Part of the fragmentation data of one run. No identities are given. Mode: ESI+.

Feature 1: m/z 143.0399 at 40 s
120.0237 [999]; 79.0181 [448]; 97.0077 [348]; 88.0233 [259]; 84.9599 [108]; 78.9973 [79]; 70.0130 [50]; 102.0129 [48]; 102.9699 [31]; 118.9679 [29]; 100.1120 [28]; 138.0345 [20]

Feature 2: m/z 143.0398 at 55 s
120.0237 [999]; 79.0181 [533]; 97.0077 [340]; 88.0232 [285]; 84.9598 [114]; 70.0129 [68]; 78.9973 [61]; 102.0132 [45]; 100.1120 [33]; 118.9675 [25]; 102.9703 [21]; 132.9764 [20]

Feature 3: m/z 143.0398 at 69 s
120.0237 [999]; 79.0181 [660]; 88.0232 [393]; 97.0077 [313]; 70.0129 [122]; 84.9598 [122]; 78.9973 [71]; 102.0130 [50]; 118.9677 [31]; 100.1120 [29]; 102.9704 [26]

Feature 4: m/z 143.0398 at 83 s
120.0237 [999]; 79.0181 [420]; 97.0077 [325]; 88.0233 [237]; 84.9598 [86]; 70.0129 [71]; 78.9973 [65]; 102.0129 [40]; 100.1123 [31]; 102.9703 [26]

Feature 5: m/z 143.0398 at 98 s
120.0237 [999]; 79.0181 [670]; 88.0233 [323]; 97.0077 [311]; 70.0129 [133]; 84.9599 [104]; 78.9973 [56]; 102.0131 [44]; 102.9703 [29]; 100.1123 [28]; 118.9674 [27]; 143.0396 [21]; 138.0342 [21]

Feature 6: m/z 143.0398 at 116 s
120.0237 [999]; 79.0181 [628]; 88.0233 [329]; 97.0077 [301]; 84.9599 [103]; 78.9972 [71]; 70.0129 [66]; 102.0131 [45]; 100.1121 [34]; 102.9702 [22]; 97.0286 [22]; 114.1154 [20]

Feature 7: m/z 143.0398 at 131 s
79.0181 [999]; 120.0237 [642]; 88.0233 [558]; 97.0077 [211]; 70.0129 [150]; 84.9599 [70]; 78.9972 [43]; 102.0130 [32]; 100.1122 [26]; 97.0283 [22]

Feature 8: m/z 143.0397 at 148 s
79.0181 [999]; 88.0233 [585]; 120.0236 [567]; 97.0077 [185]; 70.0129 [140]; 84.9599 [58]; 78.9972 [30]; 102.0130 [29]; 97.0286 [25]

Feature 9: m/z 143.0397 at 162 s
79.0181 [999]; 88.0233 [566]; 120.0237 [353]; 70.0129 [150]; 97.0077 [111]; 84.9598 [40]; 97.0285 [31]; 102.0128 [22]

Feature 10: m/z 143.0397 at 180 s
79.0181 [999]; 88.0233 [560]; 120.0236 [350]; 70.0129 [152]; 97.0077 [115]; 84.9599 [28]; 78.9973 [24]; 97.0286 [23]

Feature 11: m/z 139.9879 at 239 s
74.0967 [999]; 116.9720 [222]; 114.0890 [131]; 116.9659 [53]; 98.9843 [44]

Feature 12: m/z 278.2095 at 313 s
278.2097 [999]; 80.9480 [227]; 213.9231 [115]

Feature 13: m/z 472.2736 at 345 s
449.2573 [999]; 431.2472 [648]; 413.2361 [523]; 467.2682 [244]; 395.2270 [71]; 408.8912 [33]

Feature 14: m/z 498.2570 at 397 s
437.2036 [999]; 498.2573 [563]; 167.9798 [474]; 124.9378 [205]; 455.2154 [106]; 234.9975 [90]; 475.4417 [75]; 392.1615 [69]; 97.9984 [57]; 100.9777 [56]

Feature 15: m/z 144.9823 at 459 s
121.9662 [999]; 122.0193 [425]; 81.0145 [122]; 90.0197 [97]; 97.0079 [65]; 103.9555 [56]; 144.9823 [52]; 100.1120 [32]; 72.0093 [25]; 84.9597 [23]

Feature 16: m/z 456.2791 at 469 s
433.2629 [999]; 451.2731 [798]; 415.2528 [383]; 397.2414 [68]; 449.1840 [53]

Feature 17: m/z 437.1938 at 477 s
437.1943 [999]; 377.2668 [101]; 89.0599 [59]; 71.0859 [52]; 162.0034 [42]; 152.0843 [41]; 84.8644 [37]

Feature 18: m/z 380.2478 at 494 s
339.2209 [999]; 357.2316 [460]; 321.2104 [403]; 375.2420 [47]; 362.2372 [40]; 318.0953 [25]; 237.2979 [24]; 75.9420 [21]

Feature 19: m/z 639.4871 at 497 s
339.2209 [999]; 357.2314 [508]; 321.2100 [317]; 639.4872 [256]; 375.2416 [57]; 362.2366 [28]; 380.2468 [22]

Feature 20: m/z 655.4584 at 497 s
337.1820 [999]; 355.1933 [719]; 335.1664 [311]; 336.1751 [121]; 655.4618 [95]; 378.2073 [83]; 373.2045 [82]; 353.1776 [61]; 333.1514 [46]; 90.9478 [36]; 237.0573 [30]; 72.9374 [29]; 331.1373 [29]; 131.9865 [25]

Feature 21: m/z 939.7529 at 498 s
339.2207 [999]; 639.4866 [636]; 357.2318 [527]; 321.2097 [280]; 375.2438 [45]; 380.2491 [36]; 411.3783 [25]; 807.9503 [25]; 747.8362 [24]; 491.4037 [23]; 328.7776 [22]

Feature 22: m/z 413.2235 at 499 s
345.2375 [999]; 151.0755 [509]; 191.1064 [218]; 98.9754 [137]; 116.9860 [106]; 177.0915 [105]; 134.9962 [104]; 309.1748 [97]; 95.0854 [85]; 165.0909 [72]; 205.1228 [60]; 413.2188 [55]; 367.2141 [51]; 271.2049 [50]

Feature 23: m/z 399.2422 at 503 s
295.1945 [999]; 399.2423 [410]; 163.0753 [217]; 353.2357 [210]; 137.0596 [187]; 98.9754 [154]; 177.0910 [148]; 133.0169 [100]; 134.9965 [95]; 191.1068 [90]; 313.2055 [89]; 116.9860 [83]; 115.0068 [80]; 297.2108 [78]

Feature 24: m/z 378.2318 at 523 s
355.2156 [999]; 337.2049 [378]; 373.2261 [192]; 378.2306 [43]; 217.1111 [28]; 187.0643 [26]; 219.1268 [25]

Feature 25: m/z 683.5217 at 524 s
683.5221 [999]; 343.2221 [326]; 401.2642 [307]; 403.2813 [100]; 125.0210 [98]; 94.1311 [55]

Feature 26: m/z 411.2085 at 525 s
343.2219 [999]; 370.1791 [128]; 388.1905 [104]; 273.0790 [51]; 295.0989 [42]; 350.1527 [41]; 72.9374 [33]; 74.0409 [27]

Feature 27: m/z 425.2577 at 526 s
321.2100 [999]; 379.2520 [416]; 425.2584 [202]; 98.9754 [119]; 116.9859 [85]; 323.2265 [76]; 339.2200 [70]; 133.0172 [49]; 134.9963 [46]; 361.2412 [37]; 319.1938 [35]; 90.9766 [32]; 115.0067 [31]; 165.0912 [30]

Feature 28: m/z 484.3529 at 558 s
484.3527 [999]; 321.2770 [338]; 311.1898 [157]; 303.8628 [54]; 204.0868 [50]; 266.8228 [49]

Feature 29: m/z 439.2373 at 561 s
337.2052 [999]; 319.1946 [570]; 393.2301 [102]; 89.0599 [88]; 360.2207 [62]; 355.2162 [57]; 133.0859 [41]; 221.0451 [23]; 415.2617 [23]

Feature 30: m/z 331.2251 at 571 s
331.2250 [999]; 88.0765 [65]

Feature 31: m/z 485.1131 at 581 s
485.1138 [999]; 321.2770 [433]; 322.2799 [68]; 416.4031 [57]

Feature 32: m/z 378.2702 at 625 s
378.2688 [999]; 73.0287 [203]; 71.0859 [92]; 151.0968 [78]; 85.1014 [78]; 125.0210 [56]

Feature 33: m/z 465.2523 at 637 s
359.2262 [999]; 401.2364 [500]; 377.2359 [254]; 134.9963 [233]; 116.9856 [207]; 98.9754 [167]; 419.2427 [72]; 84.9599 [64]; 363.2197 [58]; 169.0180 [57]; 187.0276 [56]; 153.0073 [54]; 335.2261 [40]; 400.2555 [40]

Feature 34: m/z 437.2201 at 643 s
157.0158 [999]; 131.0002 [810]; 171.0316 [660]; 169.0157 [645]; 283.0472 [618]; 183.0317 [593]; 143.0002 [581]; 140.9841 [544]; 190.9849 [541]; 155.0005 [530]; 199.0260 [503]; 116.9844 [482]; 195.0311 [474]; 173.0107 [442]

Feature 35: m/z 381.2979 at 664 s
381.2924 [999]; 145.0427 [214]; 129.0479 [148]; 216.1385 [63]; 121.0080 [49]; 95.0491 [45]

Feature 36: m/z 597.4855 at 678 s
597.4855 [999]; 311.2943 [116]; 312.3261 [87]

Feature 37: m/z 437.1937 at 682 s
437.1934 [999]; 189.0060 [152]; 174.9901 [113]; 331.1784 [87]; 173.0095 [73]; 332.1834 [73]; 369.9758 [58]; 93.9020 [52]

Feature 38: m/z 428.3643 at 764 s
165.0911 [999]; 428.3643 [714]; 164.0833 [367]; 205.1224 [170]; 166.0950 [114]; 136.0885 [76]; 137.0963 [59]; 180.9877 [46]; 126.8651 [46]; 354.2023 [46]; 75.9389 [40]

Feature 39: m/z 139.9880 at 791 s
116.9719 [999]; 74.0967 [659]; 114.0889 [72]; 98.9842 [63]; 139.9881 [61]; 98.9614 [39]; 98.0965 [35]

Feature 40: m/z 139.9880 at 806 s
116.9720 [999]; 74.0967 [679]; 114.0891 [80]; 139.9881 [72]; 98.9612 [50]; 98.9842 [41]; 98.0965 [40]

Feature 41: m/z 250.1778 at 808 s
250.1784 [999]; 90.9767 [128]; 197.6523 [100]; 179.2273 [67]; 77.2875 [47]; 99.7795 [43]

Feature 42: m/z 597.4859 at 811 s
597.4864 [999]; 311.2944 [139]; 312.3273 [105]; 340.3578 [63]; 88.0756 [61]; 102.0910 [49]; 164.0348 [38]; 126.1235 [36]; 225.9573 [35]

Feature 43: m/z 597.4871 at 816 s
597.4848 [999]; 312.3279 [149]; 283.2640 [119]; 311.2967 [110]; 340.3585 [80]; 102.0914 [76]; 88.0758 [74]; 583.9373 [64]; 321.2422 [61]; 582.6004 [60]; 150.1944 [50]; 194.1882 [49]; 96.1253 [43]

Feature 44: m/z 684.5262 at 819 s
684.5256 [999]; 402.2692 [280]; 401.2674 [264]; 474.7110 [66]; 546.3948 [64]; 279.0289 [60]; 532.5449 [59]; 73.0039 [53]; 392.9419 [53]

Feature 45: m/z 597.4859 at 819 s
597.4842 [999]; 311.2941 [199]; 312.3264 [141]; 340.3568 [113]; 88.0759 [94]; 92.8723 [55]; 79.0545 [50]

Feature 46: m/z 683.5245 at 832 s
683.5215 [999]; 401.2675 [478]; 623.5020 [127]; 254.9657 [80]; 549.4728 [76]; 666.4690 [74]; 107.9842 [67]; 72.0280 [55]

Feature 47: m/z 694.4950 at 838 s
495.2661 [999]; 327.0782 [664]; 607.3917 [594]; 439.2030 [588]; 663.4531 [551]; 383.1409 [497]; 551.3286 [485]; 522.5312 [64]; 251.0462 [55]; 574.3672 [48]; 494.3750 [45]; 81.0703 [43]; 676.6073 [41]; 431.4603 [39]

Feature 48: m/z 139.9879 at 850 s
116.9719 [999]; 74.0967 [382]; 114.0891 [64]; 139.9879 [51]; 98.9615 [46]; 98.0965 [45]; 98.9842 [23]

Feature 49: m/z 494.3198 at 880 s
253.0426 [999]; 365.1684 [837]; 309.1051 [561]; 421.2288 [318]; 477.2940 [98]; 91.0543 [88]; 147.1179 [68]; 176.8747 [53]; 317.1937 [51]; 383.1812 [50]; 158.8557 [45]; 92.8995 [41]; 110.9391 [39]

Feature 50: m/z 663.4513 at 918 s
495.2663 [999]; 327.0781 [920]; 551.3273 [735]; 439.2035 [691]; 383.1396 [549]; 607.3906 [469]; 251.0469 [79]; 576.4615 [59]; 377.2502 [37]; 91.0541 [37]; 377.6568 [36]; 147.1166 [36]; 422.1577 [35]; 576.3374 [32]

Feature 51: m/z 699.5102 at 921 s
699.5200 [999]; 401.2666 [343]; 321.2395 [133]; 666.6357 [64]; 81.0704 [59]; 273.9371 [52]; 72.9065 [50]

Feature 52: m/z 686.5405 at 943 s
686.5410 [999]; 404.2854 [298]; 403.2815 [241]; 91.0574 [190]; 125.0208 [73]; 431.0897 [56]; 73.0470 [56]; 361.0257 [56]; 239.0956 [52]; 359.0299 [52]; 167.0553 [43]; 299.0610 [39]; 225.0425 [38]; 430.0894 [29]

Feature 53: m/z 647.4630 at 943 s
479.2372 [999]; 147.1169 [954]; 367.1092 [833]; 535.2945 [818]; 235.0522 [799]; 591.3628 [688]; 423.1711 [517]; 291.1140 [457]; 347.1761 [445]; 441.2932 [244]; 291.0788 [237]; 268.0420 [170]; 443.4143 [167]; 137.1109 [132]

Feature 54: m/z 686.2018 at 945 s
403.2817 [999]; 91.0574 [334]; 404.2849 [241]; 125.0208 [160]; 167.0554 [116]; 73.0471 [113]; 359.0289 [104]; 431.0866 [104]; 361.0268 [89]; 225.0433 [85]; 239.0951 [61]; 360.0273 [58]; 113.0597 [56]; 405.2995 [43]

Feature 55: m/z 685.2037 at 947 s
403.2818 [999]; 91.0574 [317]; 125.0210 [154]; 405.2980 [121]; 73.0472 [115]; 359.0293 [107]; 167.0556 [102]; 360.0283 [101]; 225.0432 [93]; 430.0907 [83]; 429.0905 [74]; 356.0706 [71]; 239.0955 [65]; 113.0597 [53]

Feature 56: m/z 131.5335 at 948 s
88.0043 [999]; 97.0095 [604]; 115.9641 [281]; 116.9721 [69]; 111.0202 [51]; 106.0149 [39]; 78.9990 [30]; 100.0143 [22]; 73.0285 [22]

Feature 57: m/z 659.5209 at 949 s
659.5215 [999]; 377.2670 [270]; 375.2503 [137]; 599.5021 [64]; 125.0213 [52]; 452.8373 [39]; 258.1268 [38]; 448.8350 [37]; 445.4784 [34]; 97.1223 [34]; 189.1325 [34]; 73.0826 [32]; 264.0425 [30]; 233.9544 [30]

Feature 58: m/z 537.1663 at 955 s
282.2790 [999]; 299.0619 [252]; 300.0621 [248]; 281.2947 [228]; 299.3059 [207]; 167.0555 [134]; 91.0574 [108]; 73.0470 [53]; 345.9762 [41]; 416.0372 [41]; 168.0553 [34]; 283.0324 [33]; 360.0294 [25]; 284.0310 [25]

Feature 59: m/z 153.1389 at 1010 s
153.1387 [999]; 89.0020 [312]; 98.0073 [158]; 117.9595 [73]; 88.0043 [66]; 100.0144 [52]; 112.0180 [52]; 111.9684 [48]; 101.0112 [46]; 135.9702 [43]; 70.9421 [43]; 97.0096 [34]; 129.9790 [28]; 140.9755 [26]

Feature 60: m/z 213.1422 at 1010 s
213.1418 [999]; 121.9568 [545]; 129.0479 [488]; 145.0428 [468]; 148.9435 [443]; 149.9405 [423]; 89.9064 [253]; 139.9673 [239]; 130.9329 [181]; 195.1311 [180]; 131.9298 [149]; 122.9645 [117]; 197.1105 [111]; 90.9033 [105]

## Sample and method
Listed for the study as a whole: Homo sapiens, Solanum lycopersicum
Acquired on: Q Exactive
Study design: Benchmark dataset of mixtures of four extracts (human serum reference material, two human fecal samples, tomato seedling) combined at defined ratios. Runs were acquired on a Q Exactive under three chromatographic conditions to test ordination methods on gradients of sample proportions.
Method: C18 chromatography, positive mode, Q Exactive
Material: mixture of extracts
Group: mixture percent fecal 1_fecal 2_tomato_serum: 50_50_0_0
Extract: 70/30 methanol/water, SPE
Title: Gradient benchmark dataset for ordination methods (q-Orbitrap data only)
